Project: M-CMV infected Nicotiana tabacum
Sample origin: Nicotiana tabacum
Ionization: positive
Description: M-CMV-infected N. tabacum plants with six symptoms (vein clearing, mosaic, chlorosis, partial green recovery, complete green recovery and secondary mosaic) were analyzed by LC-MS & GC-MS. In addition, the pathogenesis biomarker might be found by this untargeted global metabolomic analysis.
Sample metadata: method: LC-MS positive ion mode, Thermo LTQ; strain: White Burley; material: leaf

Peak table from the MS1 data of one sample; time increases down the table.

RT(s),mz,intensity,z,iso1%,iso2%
1,179.0,3.4e4,-,-,-
1,281.9,3.0e4,-,-,-
1,264.9,2.6e4,-,-,-
1,192.0,2.4e4,-,-,-
1,296.8,1.8e4,-,-,-
1,284.0,1.3e4,-,-,-
1,268.0,1.1e4,-,-,-
1,264.1,1.0e4,-,-,-
1,309.0,9.9e3,-,-,-
31,532.1,1.9e4,-,-,-
31,402.3,1.7e4,-,-,-
31,364.7,3.6e4,-,-,-
31,418.0,3.2e4,-,-,-
31,232.3,3.0e4,-,-,-
31,346.5,2.4e4,-,-,-
31,363.2,2.1e4,-,-,-
31,834.8,2.0e4,-,-,-
31,474.9,2.0e4,-,-,-
31,602.1,1.9e4,-,-,-
31,444.0,1.8e4,-,-,-
31,560.5,1.8e4,-,-,-
31,682.9,1.6e4,-,-,-
31,736.1,1.5e4,-,-,-
31,798.9,1.5e4,-,-,-
31,408.9,1.4e4,-,-,-
31,653.2,1.3e4,-,-,-
31,481.9,1.3e4,-,-,-
31,359.9,1.2e4,-,-,-
31,533.0,1.1e4,-,-,-
31,576.2,1.1e4,-,-,-
31,562.4,1.1e4,-,-,-
31,331.0,1.1e4,-,-,-
32,262.2,3.6e4,-,-,-
32,400.6,3.3e4,-,-,-
32,430.5,3.1e4,-,-,-
32,306.2,2.6e4,-,-,-
32,260.9,2.6e4,-,-,-
32,515.0,2.6e4,-,-,-
32,350.8,2.5e4,-,-,-
32,752.8,2.3e4,1,60,-
32,789.9,1.9e4,1,42,-
32,278.0,1.9e4,-,-,-
32,839.2,1.9e4,-,-,-
32,516.9,1.9e4,-,-,-
32,517.7,1.8e4,-,-,-
32,530.1,1.8e4,-,-,-
32,689.0,1.8e4,-,-,-
32,434.0,1.7e4,-,-,-
32,436.6,1.6e4,-,-,-
32,558.2,1.6e4,-,-,-
32,451.8,1.6e4,-,-,-
32,903.6,1.4e4,-,-,-
32,484.3,1.4e4,-,-,-
32,763.3,1.3e4,-,-,-
32,671.9,1.3e4,-,-,-
32,628.1,1.3e4,-,-,-
32,699.4,1.2e4,-,-,-
32,589.0,1.2e4,-,-,-
32,500.3,1.2e4,-,-,-
32,697.5,1.1e4,-,-,-
32,828.1,1.1e4,-,-,-
32,332.1,1.1e4,-,-,-
32,424.9,1.1e4,-,-,-
32,257.2,1.0e4,-,-,-
32,910.9,9.4e3,-,-,-
32,871.8,9.3e3,-,-,-
32,142.9,4.3e4,-,-,-
32,154.9,3.5e4,-,-,-
32,443.0,3.3e4,-,-,-
32,559.2,2.9e4,-,-,-
32,514.0,2.7e4,-,-,-
32,264.9,2.4e4,-,-,-
32,160.1,2.4e4,-,-,-
32,503.4,2.4e4,-,-,-
32,362.4,2.3e4,-,-,-
32,539.9,2.3e4,1,45,-
32,543.1,2.3e4,-,-,-
32,725.0,2.2e4,1,69,-
32,710.1,2.2e4,-,-,-
32,203.1,2.1e4,-,-,-
32,722.4,2.1e4,-,-,-
32,415.0,2.1e4,-,-,-
32,637.3,2.0e4,-,-,-
32,672.9,1.8e4,-,-,-
32,432.9,1.8e4,-,-,-
32,431.8,1.7e4,-,-,-
32,998.1,1.6e4,-,-,-
32,216.2,1.5e4,-,-,-
32,696.0,1.5e4,-,-,-
32,362.0,1.5e4,-,-,-
32,461.2,1.4e4,-,-,-
32,611.2,1.4e4,-,-,-
32,475.5,1.4e4,-,-,-
32,630.0,1.4e4,-,-,-
32,864.4,1.4e4,-,-,-
32,334.0,1.3e4,-,-,-
32,679.9,1.3e4,-,-,-
32,655.7,1.3e4,-,-,-
32,486.8,1.2e4,-,-,-
32,590.4,1.2e4,-,-,-
32,319.9,1.2e4,-,-,-
32,747.6,1.2e4,1,69,-
32,254.0,1.2e4,-,-,-
32,635.5,1.2e4,-,-,-
32,598.9,1.1e4,-,-,-
32,926.5,1.1e4,-,-,-
32,525.6,1.1e4,-,-,-
32,571.7,1.0e4,-,-,-
32,659.0,1.0e4,-,-,-
32,750.5,1.0e4,-,-,-
32,368.2,9.8e3,-,-,-
32,243.0,9.7e3,-,-,-
32,652.4,9.3e3,-,-,-
32,584.8,9.2e3,-,-,-
33,177.9,4.2e4,-,-,-
33,192.9,3.7e4,-,-,-
33,264.0,3.7e4,-,-,-
33,134.1,3.6e4,-,-,-
33,177.0,3.6e4,-,-,-
33,401.4,3.6e4,-,-,-
33,417.0,3.4e4,-,-,-
33,286.8,3.2e4,-,-,-
33,347.2,3.0e4,-,-,-
33,416.1,2.7e4,-,-,-
33,276.4,2.5e4,-,-,-
33,528.7,2.4e4,-,-,-
33,704.9,2.4e4,-,-,-
33,761.1,2.1e4,-,-,-
33,490.4,2.1e4,-,-,-
33,617.0,2.1e4,-,-,-
33,524.2,2.0e4,-,-,-
33,604.0,2.0e4,-,-,-
33,788.0,1.9e4,-,-,-
33,687.1,1.9e4,-,-,-
33,446.1,1.7e4,-,-,-
33,161.0,1.7e4,-,-,-
33,255.1,1.7e4,-,-,-
33,468.1,1.7e4,-,-,-
33,574.2,1.6e4,-,-,-
33,687.9,1.6e4,-,-,-
33,600.0,1.6e4,-,-,-
33,447.0,1.6e4,-,-,-
33,538.2,1.5e4,-,-,-
33,596.4,1.5e4,-,-,-
33,205.9,1.4e4,-,-,-
33,380.1,1.4e4,-,-,-
33,392.4,1.4e4,-,-,-
33,771.1,1.4e4,-,-,-
33,841.3,1.4e4,-,-,-
33,649.3,1.4e4,-,-,-
33,662.3,1.4e4,-,-,-
33,333.0,1.3e4,-,-,-
33,482.8,1.3e4,-,-,-
33,775.2,1.2e4,1,54,-
33,266.1,1.2e4,-,-,-
33,561.1,1.2e4,-,-,-
33,493.8,1.2e4,-,-,-
33,463.1,1.2e4,-,-,-
33,215.1,1.2e4,-,-,-
33,287.9,1.2e4,-,-,-
33,692.2,1.1e4,-,-,-
33,819.9,1.1e4,-,-,-
33,419.0,1.1e4,-,-,-
33,282.9,1.0e4,-,-,-
33,569.5,9.8e3,-,-,-
33,615.5,9.6e3,-,-,-
33,214.2,9.1e3,-,-,-
33,120.1,5.4e4,-,-,-
33,349.6,3.1e4,-,-,-
33,364.0,2.7e4,-,-,-
33,557.1,1.8e4,-,-,-
33,267.0,1.4e4,-,-,-
33,289.0,1.4e4,-,-,-
33,686.0,1.4e4,-,-,-
33,360.4,1.3e4,-,-,-
33,601.1,1.3e4,-,-,-
33,800.5,1.2e4,-,-,-
33,822.3,1.1e4,-,-,-
33,924.8,1.1e4,-,-,-
33,955.0,9.5e3,-,-,-
33,983.1,9.3e3,-,-,-
33,194.1,5.1e4,-,-,-
33,148.3,4.6e4,-,-,-
33,252.4,4.2e4,-,-,-
33,212.7,3.7e4,-,-,-
33,142.3,2.6e4,-,-,-
33,126.0,2.6e4,-,-,-
33,306.8,2.3e4,-,-,-
33,589.9,2.0e4,-,-,-
33,188.0,2.0e4,-,-,-
33,516.3,1.8e4,-,-,-
33,539.0,1.6e4,-,-,-
33,746.9,1.6e4,-,-,-
33,554.0,1.5e4,-,-,-
33,759.3,1.4e4,-,-,-
33,438.0,1.3e4,-,-,-
33,145.0,1.3e4,-,-,-
33,701.1,1.3e4,-,-,-
33,318.9,1.3e4,-,-,-
33,804.9,1.2e4,-,-,-
